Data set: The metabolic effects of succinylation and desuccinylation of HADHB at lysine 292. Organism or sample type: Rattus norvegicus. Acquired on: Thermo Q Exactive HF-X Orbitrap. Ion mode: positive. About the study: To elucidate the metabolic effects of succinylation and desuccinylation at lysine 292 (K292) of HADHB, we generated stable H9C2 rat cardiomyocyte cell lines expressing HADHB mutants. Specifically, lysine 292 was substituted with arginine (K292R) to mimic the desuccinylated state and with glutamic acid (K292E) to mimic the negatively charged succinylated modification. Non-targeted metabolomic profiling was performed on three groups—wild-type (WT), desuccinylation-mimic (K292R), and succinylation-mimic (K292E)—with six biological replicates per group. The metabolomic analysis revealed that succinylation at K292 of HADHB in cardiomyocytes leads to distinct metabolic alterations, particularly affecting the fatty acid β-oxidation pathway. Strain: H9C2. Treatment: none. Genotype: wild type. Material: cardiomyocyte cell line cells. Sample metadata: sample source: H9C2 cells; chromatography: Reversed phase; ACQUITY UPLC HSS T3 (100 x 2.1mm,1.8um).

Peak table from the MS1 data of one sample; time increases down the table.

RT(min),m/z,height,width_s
8.33,807.5606,1.1e6,34
8.33,663.4524,1.0e6,19
8.35,429.3131,8.3e5,5
8.36,124.0868,6.2e6,4
8.36,83.0610,1.3e6,6
8.42,83.0609,1.1e6,3
8.44,85.0765,1.1e6,6
8.45,760.5896,5.0e6,5
8.48,760.5795,4.7e6,22
8.50,113.0711,9.6e6,3
8.50,100.0635,6.2e6,5
8.50,140.0818,5.7e6,3
8.50,85.0402,4.7e6,7
8.50,130.0499,4.4e6,5
8.50,123.0800,3.7e6,5
8.50,81.0451,3.5e6,5
8.50,112.0506,2.4e6,5
8.50,125.0837,2.1e6,4
8.50,163.1329,1.8e6,5
8.50,369.3529,1.8e6,3
8.50,88.0762,1.8e6,3
8.50,85.0765,1.7e6,5
8.50,163.0980,1.6e6,3
8.50,279.1585,1.6e6,7
8.50,114.0663,1.5e6,3
8.50,99.0557,1.4e6,4
8.50,84.0814,1.4e6,3
8.50,150.1027,1.3e6,3
8.50,167.0933,9.7e5,5
8.50,149.0823,9.5e5,5
8.50,95.0607,8.3e5,3
8.50,80.0499,8.2e5,3
8.50,89.0716,8.1e5,3
8.51,429.3143,7.5e5,10
8.59,661.4845,1.5e6,9
8.59,656.5267,1.2e6,8
8.62,932.7187,8.8e5,9
8.66,124.0868,9.1e6,3
8.67,791.5793,1.2e6,13
8.67,937.6770,1.1e6,13
8.75,144.9822,9.5e6,3
8.75,718.5829,9.2e6,5
8.75,79.9904,8.0e6,2
8.75,127.1231,7.1e6,3
8.75,97.0763,7.1e6,10
8.75,102.1280,7.1e6,3
8.75,101.0714,6.7e6,4
8.75,720.5512,6.0e6,7
8.75,767.5730,6.0e6,4
8.75,836.6151,5.7e6,5
8.75,358.2773,5.7e6,2
8.75,774.6021,5.5e6,7
8.75,813.6907,4.5e6,5
8.75,146.9800,4.3e6,3
8.75,98.0715,3.3e6,2
8.75,748.5916,2.8e6,4
8.75,85.0765,2.6e6,8
8.75,112.0871,2.2e6,7
8.75,87.0921,1.9e6,7
8.75,99.0919,1.4e6,7
8.76,454.2913,6.9e6,4
8.76,722.5067,5.5e6,8
8.76,689.5614,4.7e6,6
8.76,716.5616,4.3e6,7
8.76,704.5243,3.8e6,7
8.76,540.5340,3.2e6,4
8.76,663.4508,3.2e6,4
8.76,252.0194,2.8e6,20
8.76,675.5393,2.7e6,5
8.76,84.5077,2.4e6,6
8.76,312.3623,1.8e6,4
8.76,84.5105,1.4e6,4
8.76,84.6192,1.3e6,4
8.77,154.0050,8.5e6,4
8.77,121.0234,7.7e6,4
8.77,466.3285,7.4e6,5
8.77,205.0171,5.0e6,4
8.77,190.0496,4.6e6,6
8.77,729.5843,4.6e6,7
8.77,158.9725,4.4e6,4
8.77,412.7769,4.2e6,4
8.77,313.9633,4.1e6,3
8.77,185.0214,4.1e6,4
8.77,372.9614,3.8e6,2
8.77,502.2940,3.6e6,4
8.77,99.5317,3.5e6,7
8.77,417.3412,3.5e6,4
8.77,241.0500,3.4e6,3
8.77,134.5297,3.4e6,4
8.77,154.9783,3.4e6,4
8.77,91.0092,3.3e6,4
8.77,103.0320,3.2e6,4
8.77,124.5436,2.9e6,4
8.77,270.2787,2.9e6,3
8.77,143.9807,2.6e6,4
8.77,195.0312,2.6e6,4
8.77,338.3423,2.5e6,11
8.77,341.3056,2.4e6,6
8.77,172.9754,2.2e6,4
8.77,148.0604,2.0e6,8
8.77,433.3367,1.9e6,4
8.77,464.3136,1.7e6,6
8.77,361.2735,1.4e6,5
8.78,157.9881,9.8e6,4
8.78,133.0327,9.6e6,3
8.78,748.5246,9.4e6,7
8.78,207.0176,9.0e6,3
8.78,746.5622,8.7e6,7
8.78,184.0730,8.3e6,8
8.78,401.7650,8.2e6,4
8.78,242.2839,7.7e6,6
8.78,180.0447,7.6e6,8
8.78,198.0167,7.2e6,5
8.78,140.9856,6.9e6,4
8.78,391.7773,6.4e6,4
8.78,706.6050,6.1e6,4
8.78,478.3280,6.0e6,3
8.78,701.5639,5.9e6,7
8.78,344.2620,5.6e6,8
8.78,358.3683,5.3e6,7
8.78,102.5325,5.2e6,3
8.78,393.7389,5.1e6,4
8.78,270.3154,4.9e6,7
8.78,702.5522,4.8e6,7
8.78,778.5702,3.7e6,7
8.78,100.5104,3.6e6,4
8.78,718.5311,3.5e6,4
8.78,772.5855,3.4e6,7
8.78,420.7643,3.4e6,6
8.78,813.6801,3.1e6,7
8.78,370.3545,3.1e6,17
8.78,398.7626,3.0e6,4
8.78,438.2992,2.3e6,6
8.78,526.3134,2.2e6,10
8.78,126.0054,2.1e6,5
8.78,371.2656,2.1e6,5
8.78,775.5448,2.1e6,4
8.78,745.5604,2.0e6,6
8.78,811.6775,2.0e6,9
8.78,678.5082,2.0e6,5
8.78,506.3610,2.0e6,4
8.78,381.7411,2.0e6,4
8.78,483.3264,1.6e6,4
8.78,84.2837,1.3e6,4
8.78,87.3983,1.3e6,4
8.78,126.0218,1.1e6,17
8.79,84.0448,9.3e6,4
8.79,88.0763,8.6e6,5
8.79,407.7557,5.6e6,7
8.79,776.5556,5.5e6,8
8.79,726.5475,4.1e6,5
8.79,717.5881,3.5e6,5
8.79,237.9442,3.4e6,18
8.79,399.2637,2.6e6,3
8.79,389.7274,2.4e6,4
8.79,78.1734,2.1e6,7
8.79,524.2971,2.1e6,6
8.79,256.2992,1.9e6,6
8.79,78.1759,1.6e6,4
8.81,115.0868,2.2e6,25
8.81,118.0653,1.9e6,51
8.81,496.3413,1.7e6,9
8.81,401.3419,1.3e6,8
8.82,206.9918,4.1e6,17
8.82,115.0159,3.9e6,10
8.82,76.0400,3.0e6,56
8.82,284.2954,2.8e6,11
8.82,709.9352,2.5e6,8
8.82,406.7487,2.3e6,6
8.82,149.5055,2.0e6,9
8.82,95.0608,1.3e6,25
8.82,313.2740,1.2e6,8
8.83,204.9948,7.2e6,11
8.83,166.0861,3.8e6,22
8.83,116.0154,3.6e6,7
8.83,93.5041,2.6e6,10
8.83,621.6970,2.4e6,13
8.83,710.0775,2.2e6,8
8.83,171.0763,2.0e6,20
8.83,186.0760,1.1e6,21
8.83,123.0802,7.7e5,8
8.84,137.5297,3.6e6,32
8.84,278.9711,2.8e6,15
8.84,150.5054,2.8e6,22
8.84,208.9908,2.5e6,11
8.84,150.0051,2.3e6,18
8.84,120.0810,2.3e6,17
8.84,413.7810,1.6e6,8
8.84,102.5095,1.5e6,8
8.84,153.0770,1.4e6,26
8.84,238.9525,1.3e6,4
8.84,379.3061,1.1e6,6
8.84,138.0550,1.1e6,8
8.86,621.4477,2.8e6,8
8.86,160.0104,1.9e6,19
8.88,236.9568,2.8e6,34
8.88,112.0507,1.1e6,7
8.88,129.9926,1.1e6,22
8.90,80.0500,8.3e6,16
8.90,621.3146,3.2e6,10
8.90,218.9847,2.7e6,40
8.90,171.5188,1.8e6,7
8.90,108.0449,1.4e6,8
8.90,612.1813,1.0e6,6
8.90,80.9484,8.7e5,7
8.91,147.0308,3.5e6,33
8.91,419.3160,9.9e5,7
8.92,151.5072,1.8e6,21
8.92,132.0655,1.2e6,22
8.92,163.1242,8.0e5,6
8.93,755.9500,1.4e6,6
8.93,142.1227,1.2e6,10
8.94,130.4921,5.9e6,48
8.94,112.1125,3.4e6,54
8.94,357.9317,1.0e6,5
8.96,591.9812,5.1e6,24
8.96,793.5405,4.8e6,7
8.96,621.5723,2.9e6,7
8.97,110.0110,5.0e6,13
8.97,307.5104,2.2e6,14
8.97,107.0861,8.5e5,8
9.01,881.4918,3.6e6,5
9.01,181.9780,3.2e6,38
9.01,125.5297,2.5e6,45
9.01,193.0062,2.0e6,28
9.02,213.9826,8.8e6,27
9.02,154.9845,3.5e6,9
9.02,85.0891,1.3e6,24
9.02,364.9827,1.3e6,16
9.03,102.1154,3.6e6,23
9.03,241.0018,9.4e5,13
9.05,80.0500,8.2e6,26
9.05,153.0109,8.0e6,47
9.05,169.9774,7.8e6,42
9.05,206.0403,4.7e6,47
9.05,145.1334,1.8e6,19
9.05,194.0218,1.8e6,22
9.05,195.0205,1.1e6,7
9.06,172.9564,9.8e6,37
9.06,105.5202,4.1e6,35
9.06,150.0564,2.5e6,30
9.06,188.0490,1.7e6,22
9.06,549.9663,1.5e6,7
9.06,277.9708,1.3e6,22
9.06,112.0228,1.0e6,18
9.07,90.0090,6.2e6,30
9.07,296.9256,5.3e6,27
9.07,114.5255,4.3e6,31
9.07,364.4798,3.7e6,22
9.07,174.9533,3.0e6,29
9.07,370.9623,2.9e6,22
9.07,119.5232,2.9e6,27
9.07,332.9340,2.5e6,32
9.07,202.0158,2.3e6,22
9.07,199.9753,2.2e6,21
9.07,329.9350,2.2e6,29
9.07,408.9177,1.1e6,20
9.08,238.0273,6.7e6,35
9.08,165.9828,5.3e6,32
9.08,610.1863,2.6e6,25
9.08,208.0696,1.7e6,35
9.08,126.5347,1.6e6,16
9.08,137.0374,1.5e6,25
9.08,270.9334,1.3e6,26
9.08,129.4917,1.1e6,10
9.09,232.9611,2.2e6,22
9.09,119.0254,1.8e6,21
9.09,107.5176,1.4e6,25
9.09,186.1179,1.1e6,8
9.09,183.0099,8.5e5,6
9.11,215.0112,8.8e6,38
9.11,155.9937,7.8e6,35
9.11,137.9878,1.7e6,29
9.11,151.0615,1.2e6,12
9.11,219.1744,8.2e5,8
9.12,88.5095,8.7e6,26
9.12,99.0143,7.4e6,32
9.12,146.0194,6.8e6,40
9.12,129.1386,4.3e6,55
9.12,110.0319,2.2e6,9
9.12,835.2015,1.8e6,5
9.12,196.9797,1.7e6,10
9.12,233.9595,1.3e6,28
9.12,155.1068,9.9e5,7
9.12,440.0871,9.5e5,7
9.12,123.0802,7.9e5,7
9.13,138.4952,8.4e6,21
9.13,610.1784,2.2e6,11
9.13,252.9668,1.4e6,32
9.13,96.9613,8.5e5,7
9.14,110.0292,5.7e6,20
9.14,793.5427,1.8e6,5
9.14,125.5343,7.9e5,13
9.16,549.9732,1.1e6,6
9.16,401.3414,9.4e5,11
9.16,111.5372,8.3e5,7
9.17,124.0587,8.7e5,8
9.18,116.5243,5.2e6,44
9.18,167.9983,4.5e6,45
9.18,77.9992,2.7e6,19
9.18,98.5157,1.8e6,7
9.18,187.0166,1.7e6,31
9.18,153.0404,8.0e5,10
9.19,97.5147,6.7e6,32
9.19,145.0351,4.6e6,28
9.19,235.9590,1.6e6,33
9.19,352.3043,1.2e6,10
9.19,82.0228,1.1e6,10
9.19,297.9270,9.1e5,17
9.19,160.0100,7.7e5,4
9.21,334.8821,1.2e6,19
9.21,98.9807,9.9e5,32
9.22,294.9774,2.2e6,41
9.22,185.0500,1.8e6,27
9.22,126.0218,1.2e6,25
9.24,143.0397,2.4e6,29
9.24,138.9965,9.6e5,5
9.24,149.0159,9.6e5,7
9.24,346.9177,8.4e5,5
9.24,102.0300,8.2e5,5
9.24,141.9591,8.1e5,3
9.24,108.0154,8.0e5,11
9.26,166.0229,9.9e5,13
9.26,117.0743,9.9e5,20
9.26,123.0500,8.4e5,7
9.27,227.0599,2.9e6,20
9.27,116.1073,9.0e5,11
9.27,191.9625,7.6e5,15
9.28,84.0812,8.9e6,33
9.28,216.0058,5.2e6,45
9.28,129.9922,9.3e5,15
9.28,96.9615,8.2e5,23
9.28,392.2882,8.1e5,17
9.29,115.5221,2.8e6,23
9.29,77.9992,1.9e6,4
9.29,106.5393,1.0e6,8
9.29,95.0688,8.3e5,24
9.29,149.0303,8.1e5,9
9.31,186.0239,7.9e5,26
9.31,299.0608,7.8e5,7
9.32,204.0865,9.8e5,30
9.32,160.9839,8.7e5,18
9.32,385.3455,8.2e5,7
9.33,201.9857,8.4e5,11
9.34,112.9672,1.4e6,42
9.34,142.0865,7.9e5,17
9.34,378.9565,7.6e5,16
9.34,684.2075,7.3e5,5
9.36,140.5226,1.1e6,16
9.37,84.0448,7.8e6,6
9.37,165.9943,3.1e6,23
9.38,186.0443,8.3e5,24
9.38,274.2743,8.2e5,11
9.40,97.5341,1.0e6,14
9.40,166.0228,7.3e5,11
9.41,77.9993,2.0e6,16
9.41,151.5072,8.4e5,3
9.41,307.0826,7.3e5,21
9.42,239.0115,8.4e5,35
9.43,205.0081,9.8e5,36
9.45,85.0765,3.3e6,9
9.46,80.0500,8.3e6,5
9.50,148.0968,7.7e5,20
9.50,356.0696,7.4e5,5
9.51,84.0448,7.1e6,15
9.55,82.0229,9.8e5,19
9.56,155.9678,8.6e5,23
9.57,84.0812,9.8e6,5
9.57,193.1587,8.0e5,5
9.58,178.0862,8.4e5,29
9.61,239.1055,7.3e5,23
9.65,241.2159,9.0e5,11
9.66,186.1183,9.7e5,28
9.66,127.0340,7.7e5,19
9.67,101.0715,5.1e6,3
9.67,87.0558,1.7e6,12
9.67,75.0565,1.4e6,14
9.68,201.0885,8.9e5,28
9.70,106.5393,8.3e5,23
9.70,155.1431,7.7e5,12
9.71,228.1955,7.6e5,18
9.76,132.5366,8.7e5,12
9.77,84.0448,7.4e6,6
9.77,85.0765,5.6e6,3
9.77,401.3414,7.9e5,31
9.77,284.2939,7.6e5,5
9.78,163.1120,7.3e5,14
